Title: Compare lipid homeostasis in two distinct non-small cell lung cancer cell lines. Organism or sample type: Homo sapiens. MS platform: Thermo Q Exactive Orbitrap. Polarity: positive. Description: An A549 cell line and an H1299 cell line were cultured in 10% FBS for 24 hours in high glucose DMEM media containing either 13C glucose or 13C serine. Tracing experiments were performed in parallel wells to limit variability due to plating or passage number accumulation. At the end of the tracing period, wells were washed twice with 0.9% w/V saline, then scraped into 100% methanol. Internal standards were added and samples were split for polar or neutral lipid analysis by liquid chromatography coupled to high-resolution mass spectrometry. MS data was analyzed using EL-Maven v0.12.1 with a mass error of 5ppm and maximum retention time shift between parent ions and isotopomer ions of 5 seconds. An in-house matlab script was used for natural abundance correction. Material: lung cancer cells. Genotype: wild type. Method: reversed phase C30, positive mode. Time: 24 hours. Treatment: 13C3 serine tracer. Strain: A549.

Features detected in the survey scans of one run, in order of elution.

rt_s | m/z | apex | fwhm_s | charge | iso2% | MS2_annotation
1847 | 896.6513 | 1.2e6 | 6 | 1 | - |
1847 | 671.6090 | 1.1e6 | 20 | 1 | - |
1847 | 699.6402 | 1.0e6 | 64 | - | - |
1847 | 647.6438 | 1.0e6 | 7 | - | - |
1865 | 743.6818 | 2.8e6 | 31 | - | - |
1865 | 697.6434 | 1.6e6 | 142 | - | - |
1865 | 740.7008 | 9.7e5 | 7 | - | - |
1866 | 701.6189 | 3.0e8 | 60 | - | - |
1866 | 686.6274 | 9.3e7 | 60 | - | - |
1866 | 657.5930 | 2.8e7 | 60 | 1 | 11 | C42H77N2O3+
1866 | 683.6565 | 1.7e7 | 60 | - | - |
1866 | 683.6094 | 1.4e7 | 60 | 1 | - |
1866 | 745.6572 | 8.4e6 | 52 | - | - |
1866 | 688.6340 | 4.8e6 | 60 | - | - |
1866 | 361.2217 | 3.6e6 | 590 | - | - | Tributyl citrate, C18H32O7 [M+H]+
1866 | 759.6735 | 3.2e6 | 31 | - | - |
1866 | 370.2009 | 2.8e6 | 283 | - | - | C22H28NO4+
1866 | 969.8862 | 2.7e6 | 38 | 1 | - |
1866 | 403.2324 | 2.6e6 | 465 | - | - |
1866 | 725.6880 | 2.3e6 | 31 | - | - |
1866 | 664.4572 | 1.6e6 | 60 | - | - |
1866 | 1266.1317 | 1.5e6 | 58 | 1 | 37 |
1866 | 546.2849 | 1.4e6 | 52 | - | - |
1866 | 1042.9487 | 1.1e6 | 32 | 1 | - |
1866 | 642.6014 | 1.1e6 | 38 | - | - |
1866 | 705.6327 | 1.0e6 | 52 | - | - |
1866 | 419.3153 | 6.1e6 | 457 | - | - | C26H43O4+
1866 | 259.1538 | 1.1e6 | 422 | - | - |
1887 | 371.3153 | 1.4e6 | 117 | - | - |
1950 | 702.6450 | 5.3e6 | 53 | - | - |
1965 | 391.2839 | 1.4e6 | 347 | 1 | - |
1966 | 338.3414 | 2.3e6 | 457 | - | - | C22H44NO+
1966 | 231.0932 | 1.1e6 | 150 | - | - |
1967 | 253.0777 | 2.0e6 | 355 | - | - |
1972 | 237.0828 | 2.4e7 | 303 | 1 | - |
2019 | 723.6021 | 1.0e7 | 87 | 1 | 14 |
2019 | 707.6058 | 2.4e6 | 87 | 1 | - |
2033 | 702.6481 | 5.9e6 | 113 | - | - |
2034 | 1013.9430 | 9.9e5 | 73 | - | - |
2048 | 739.5736 | 4.2e6 | 89 | 1 | - |
